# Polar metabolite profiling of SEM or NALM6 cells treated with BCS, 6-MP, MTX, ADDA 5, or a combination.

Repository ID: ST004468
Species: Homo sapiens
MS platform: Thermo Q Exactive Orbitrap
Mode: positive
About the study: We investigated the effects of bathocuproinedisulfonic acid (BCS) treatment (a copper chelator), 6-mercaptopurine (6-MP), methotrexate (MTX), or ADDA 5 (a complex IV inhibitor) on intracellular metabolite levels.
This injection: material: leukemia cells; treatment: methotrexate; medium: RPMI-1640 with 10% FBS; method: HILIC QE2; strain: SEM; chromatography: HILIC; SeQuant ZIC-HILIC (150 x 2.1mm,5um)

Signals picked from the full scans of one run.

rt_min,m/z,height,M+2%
6.71,380.090,9.3e5,-
6.71,218.066,3.5e5,-
6.71,341.047,2.8e5,-
6.71,437.079,1.3e5,-
6.73,99.079,1.5e6,-
6.76,124.051,2.5e5,-
6.78,836.913,4.2e5,-
6.78,385.069,3.4e5,-
6.78,561.073,2.4e5,-
6.78,253.082,2.2e5,-
6.78,365.090,2.2e5,-
6.78,201.051,1.3e5,-
6.78,345.086,1.3e5,-
6.78,663.452,1.3e5,-
6.81,146.045,7.1e5,-
6.81,410.101,5.0e5,-
6.81,203.139,4.9e5,-
6.81,178.123,3.7e5,-
6.81,129.102,3.2e5,-
6.81,239.139,3.1e5,-
6.81,232.043,3.0e5,-
6.81,132.066,2.5e5,-
6.81,234.077,2.4e5,-
6.81,128.034,2.2e5,-
6.81,804.942,2.0e5,-
6.81,188.055,2.0e5,-
6.81,252.047,1.8e5,-
6.81,180.050,1.4e5,-
6.83,128.118,7.6e5,-
6.83,115.050,2.3e5,-
6.83,98.075,1.5e5,-
6.86,97.076,5.3e5,-
6.86,100.087,1.6e5,-
6.88,102.128,1.5e5,-
6.90,182.045,2.6e5,-
6.93,300.068,6.8e5,-
6.93,134.081,5.4e5,-
6.93,260.076,3.6e5,-
6.93,202.119,2.0e5,-
6.93,260.019,1.6e5,-
6.93,150.076,1.5e5,-
6.93,127.039,1.3e5,-
6.98,278.086,5.1e5,-
7.00,100.112,1.1e6,-
7.00,397.144,7.3e5,-
7.00,90.091,1.6e5,-
7.05,101.071,1.2e6,-
7.05,140.082,1.2e6,-
7.05,126.102,1.0e6,-
7.05,87.092,1.0e6,-
7.05,111.092,6.4e5,-
7.05,137.082,5.4e5,-
7.05,151.098,4.1e5,-
7.05,166.109,3.3e5,-
7.05,153.077,3.3e5,-
7.10,77.091,1.6e6,-
7.10,103.039,9.9e5,-
7.10,244.079,6.5e5,-
7.10,72.081,5.8e5,-
7.10,132.095,5.6e5,-
7.10,440.943,4.1e5,-
7.10,161.092,3.8e5,-
7.10,85.028,3.5e5,-
7.10,177.088,3.2e5,-
7.10,408.970,2.5e5,-
7.10,367.134,2.2e5,-
7.10,168.077,2.2e5,-
7.10,721.505,1.8e5,-
7.10,196.027,1.7e5,-
7.10,393.149,1.7e5,-
7.10,165.088,1.6e5,-
7.10,123.097,1.6e5,-
7.10,192.106,1.5e5,-
7.10,180.113,1.5e5,-
7.10,461.358,1.4e5,-
7.10,194.118,1.4e5,-
7.13,327.082,2.3e5,-
7.13,174.998,1.3e5,-
7.20,165.051,1.5e6,-
7.20,295.053,7.2e5,-
7.20,157.061,7.1e5,-
7.20,139.050,5.3e5,-
7.20,160.133,5.3e5,-
7.20,144.982,5.2e5,-
7.20,241.154,4.7e5,-
7.20,181.028,3.7e5,-
7.20,409.085,2.8e5,-
7.20,124.024,2.7e5,-
7.20,275.123,2.4e5,-
7.20,146.165,2.4e5,-
7.20,206.077,2.4e5,-
7.20,205.191,2.3e5,-
7.20,167.048,2.3e5,-
7.20,205.118,2.0e5,-
7.20,363.139,2.0e5,-
7.20,122.079,1.8e5,-
7.20,158.092,1.8e5,-
7.20,173.201,1.7e5,-
7.20,444.379,1.5e5,-
7.20,140.002,1.4e5,-
7.20,436.143,1.4e5,-
7.20,309.069,1.4e5,-
7.20,183.062,1.3e5,-
7.23,242.113,8.8e5,-
7.23,267.097,2.7e5,-
7.23,273.108,1.8e5,-
7.23,359.127,1.3e5,-
7.23,89.060,1.3e5,-
7.23,253.118,1.3e5,-
7.25,214.032,4.0e5,-
7.25,228.098,2.5e5,-
7.25,122.089,2.1e5,-
7.25,88.112,1.9e5,-
7.25,350.059,1.8e5,-
7.25,209.092,1.6e5,-
7.28,201.087,9.2e5,-
7.28,227.066,7.7e5,-
7.28,319.113,7.3e5,-
7.28,297.069,6.8e5,-
7.28,195.076,6.0e5,-
7.28,361.123,5.4e5,-
7.28,325.064,5.4e5,-
7.28,261.144,4.8e5,-
7.28,417.113,3.8e5,-
7.28,328.077,3.4e5,-
7.28,256.082,3.1e5,-
7.28,248.112,2.7e5,-
7.28,421.144,2.6e5,-
7.28,298.053,2.5e5,-
7.28,457.064,1.9e5,-
7.28,122.088,1.8e5,-
7.28,432.149,1.5e5,-
7.28,272.124,1.4e5,-
7.28,375.102,1.3e5,-
7.30,433.108,1.3e6,-
7.30,358.124,9.9e5,-
7.30,121.040,9.7e5,-
7.30,124.063,8.2e5,-
7.30,149.071,6.6e5,-
7.30,415.080,5.8e5,-
7.30,377.118,3.9e5,-
7.30,525.146,3.0e5,-
7.30,772.066,3.0e5,-
7.30,334.076,2.6e5,-
7.30,455.091,2.2e5,-
7.30,313.066,2.2e5,-
7.30,357.092,2.1e5,-
7.30,590.100,2.0e5,-
7.30,135.055,1.3e5,-
7.30,373.087,1.3e5,-
7.30,542.107,1.3e5,-
7.32,387.103,1.6e6,-
7.32,305.097,1.2e6,-
7.32,452.075,1.2e6,-
7.32,258.060,1.1e6,-
7.32,199.071,8.6e5,-
7.32,347.108,8.1e5,-
7.32,213.087,7.9e5,-
7.32,454.055,7.8e5,-
7.32,344.108,7.6e5,-
7.32,415.097,7.6e5,-
7.32,259.092,6.8e5,-
7.32,371.053,6.5e5,-
7.32,399.102,6.4e5,-
7.32,482.086,6.4e5,-
7.32,137.034,5.9e5,-
7.32,130.050,5.7e5,-
7.32,125.035,5.7e5,-
7.32,359.108,5.4e5,-
7.32,186.040,5.4e5,-
7.32,425.139,5.4e5,-
7.32,391.097,5.2e5,-
7.32,315.082,5.1e5,-
7.32,308.097,4.9e5,-
7.32,317.097,4.8e5,-
7.32,143.045,4.4e5,-
7.32,286.103,4.3e5,-
7.32,328.063,4.3e5,-
7.32,345.092,4.1e5,-
7.32,242.066,4.1e5,-
7.32,264.071,3.9e5,-
7.32,385.087,3.6e5,-
7.32,241.082,3.5e5,-
7.32,554.106,3.5e5,-
7.32,128.034,3.5e5,-
7.32,367.004,3.5e5,-
7.32,183.076,3.4e5,-
7.32,341.097,3.2e5,-
7.32,297.108,3.1e5,-
7.32,434.128,3.0e5,-
7.32,572.117,3.0e5,-
7.32,317.086,2.8e5,-
7.32,258.108,2.8e5,-
7.32,151.050,2.6e5,-
7.32,187.108,2.6e5,-
7.32,165.066,2.6e5,-
7.32,512.097,2.6e5,-
7.32,373.123,2.6e5,-
7.32,403.079,2.5e5,-
7.32,227.102,2.3e5,-
7.32,476.037,2.3e5,-
7.32,233.066,2.2e5,-
7.32,311.108,2.2e5,-
7.32,559.998,1.9e5,-
7.32,179.081,1.8e5,-
7.32,391.134,1.6e5,-
7.32,188.092,1.6e5,-
7.32,388.087,1.6e5,-
7.32,177.066,1.6e5,-
7.32,386.118,1.6e5,-
7.32,369.091,1.6e5,-
7.32,317.047,1.6e5,-
7.32,347.097,1.5e5,-
7.32,231.061,1.5e5,-
7.32,367.059,1.5e5,-
7.32,354.102,1.5e5,-
7.32,366.075,1.5e5,-
7.32,130.123,1.5e5,-
7.32,224.055,1.5e5,-
7.32,420.113,1.4e5,-
7.32,540.091,1.4e5,-
7.32,176.128,1.3e5,-
7.35,83.060,1.6e6,-
7.35,538.004,1.3e6,-
7.35,261.108,1.2e6,-
7.35,272.076,1.1e6,-
7.35,155.045,1.1e6,-
7.35,121.081,1.1e6,-
7.35,277.102,8.3e5,-
7.35,117.068,6.4e5,-
7.35,118.075,6.2e5,-
7.35,243.097,6.0e5,-
7.35,201.051,5.7e5,-
7.35,318.081,5.6e5,-
7.35,228.050,5.5e5,-
7.35,190.107,3.9e5,-
7.35,274.080,3.7e5,-
7.35,343.113,3.4e5,-
7.35,176.092,3.0e5,-
7.35,157.097,2.7e5,-
7.35,155.010,2.6e5,-
7.35,336.092,2.2e5,-
7.35,296.087,1.7e5,-
7.35,302.098,1.4e5,-
7.37,319.065,1.2e6,-
7.37,384.152,1.1e6,-
7.37,211.071,4.9e5,-
7.37,316.065,4.8e5,-
7.37,438.124,4.4e5,-
7.37,423.049,3.0e5,-
7.37,341.047,2.5e5,-
7.37,640.035,2.1e5,-
7.37,320.078,2.1e5,-
7.37,286.055,1.9e5,-
7.37,210.040,1.7e5,-
7.37,372.139,1.7e5,-
7.40,124.082,4.4e5,-
7.42,99.075,8.8e5,-
7.42,81.045,8.7e5,-
7.42,100.063,6.9e5,-
7.42,124.082,5.9e5,-
7.42,124.091,5.7e5,-
7.42,85.040,5.5e5,-
7.42,379.106,4.9e5,-
7.42,139.074,4.7e5,-
7.42,99.068,2.3e5,-
7.42,98.047,1.8e5,-
7.42,138.066,1.7e5,-
7.45,113.035,5.1e5,-
7.45,228.062,3.4e5,-
7.45,786.162,3.1e5,-
7.45,95.024,2.6e5,-
7.45,383.054,1.9e5,-
7.45,189.123,1.5e5,-
7.47,179.093,1.1e6,-
7.47,149.082,5.9e5,-
7.47,166.109,4.4e5,-
7.47,167.093,4.3e5,-
7.47,111.066,3.0e5,-
7.47,202.109,2.4e5,-
7.47,161.082,2.0e5,-
7.50,140.082,1.2e6,-
7.50,125.084,8.7e5,-
7.50,163.098,8.5e5,-
7.50,178.109,4.9e5,-
7.50,125.082,4.5e5,-
7.50,123.079,3.5e5,-
7.50,138.103,1.9e5,-
7.52,203.103,1.1e6,-
7.52,101.071,6.7e5,-
7.52,112.087,5.6e5,-
7.52,111.092,5.5e5,-
7.52,155.093,2.5e5,-
7.52,151.098,2.5e5,-
7.52,154.097,2.2e5,-
7.52,120.044,1.9e5,-
7.52,421.037,1.9e5,-
7.52,153.113,1.9e5,-
7.52,245.052,1.9e5,-
7.52,303.118,1.9e5,-
7.55,156.074,1.6e6,-
7.55,444.149,1.4e6,-
7.55,147.044,8.0e5,-
7.55,221.113,8.0e5,-
7.55,169.061,8.0e5,-
7.55,174.076,7.9e5,-
7.55,280.136,5.6e5,-
7.55,144.096,4.7e5,-
7.55,212.102,4.5e5,-
7.55,125.071,4.4e5,-
7.55,149.044,3.9e5,-
7.55,156.065,3.8e5,-
7.55,321.128,3.7e5,-
7.55,138.055,3.4e5,-
7.55,381.044,3.4e5,-
7.55,279.071,3.3e5,-
7.55,233.113,2.7e5,-
7.55,129.092,2.6e5,-
7.55,450.170,2.4e5,-
7.55,131.082,2.3e5,-
7.55,184.108,2.2e5,-
7.55,232.129,2.1e5,-
7.55,453.173,2.1e5,-
7.55,215.103,2.0e5,-
7.55,377.088,1.8e5,-
7.55,128.071,1.8e5,-
7.55,260.087,1.8e5,-
7.55,166.050,1.7e5,-
7.55,117.102,1.6e5,-
7.55,168.069,1.5e5,-
7.57,188.101,1.6e6,-
7.57,206.102,1.5e6,-
7.57,197.045,1.4e6,-
7.57,119.049,1.0e6,-
7.57,142.096,7.6e5,-
7.57,129.064,5.0e5,-
7.57,113.023,4.9e5,-
7.57,155.034,4.8e5,-
7.57,183.029,4.7e5,-
7.57,173.044,4.0e5,-
7.57,409.117,3.9e5,-
7.57,141.018,3.7e5,-
7.57,308.133,3.5e5,-
7.57,167.034,3.2e5,-
7.57,87.044,2.4e5,-
7.57,318.118,2.3e5,-
7.57,547.127,2.3e5,-
7.57,163.039,1.7e5,-
7.57,155.071,1.6e5,-
7.57,178.159,1.6e5,-
7.57,428.093,1.5e5,-
7.57,345.129,1.5e5,-
7.59,202.071,1.6e6,-
7.59,303.082,1.4e6,-
7.59,184.060,1.3e6,-
7.59,209.044,7.1e5,-
7.59,399.145,2.8e5,-
7.59,389.118,2.5e5,-
7.59,150.128,2.2e5,-
7.59,555.111,2.1e5,-
7.59,179.034,1.9e5,-
7.59,499.066,1.9e5,-
7.59,127.039,1.7e5,-
7.59,399.069,1.6e5,-
7.59,377.166,1.5e5,-
7.59,239.149,1.5e5,-
7.59,172.141,1.5e5,-
7.59,97.028,1.5e5,-
7.59,199.060,1.4e5,-
7.62,153.066,1.5e6,-
7.62,150.076,5.4e5,-
7.62,143.034,3.8e5,-
7.62,431.093,3.1e5,-
7.62,333.128,3.0e5,-
7.62,234.077,2.6e5,-
7.62,365.091,2.6e5,-
7.62,147.092,1.8e5,-
7.62,367.049,1.8e5,-
7.62,125.023,1.5e5,-
7.62,181.050,1.5e5,-
7.62,163.133,1.5e5,-
7.64,228.196,6.8e5,-
7.64,240.050,2.9e5,-
7.64,289.072,2.8e5,-
7.64,185.044,2.8e5,-
7.64,301.053,2.4e5,-
7.64,301.031,2.4e5,-
7.64,366.139,1.7e5,-
7.64,399.250,1.5e5,-
7.64,326.084,1.4e5,-
7.64,263.057,1.4e5,-
7.64,228.058,1.3e5,-
7.67,201.051,1.2e6,-
7.67,302.086,4.9e5,-
7.67,788.614,3.2e5,-
7.67,208.103,2.6e5,-
7.67,152.057,1.7e5,-
7.67,580.068,1.3e5,-
7.69,430.091,1.2e6,-
7.69,269.099,9.3e5,-
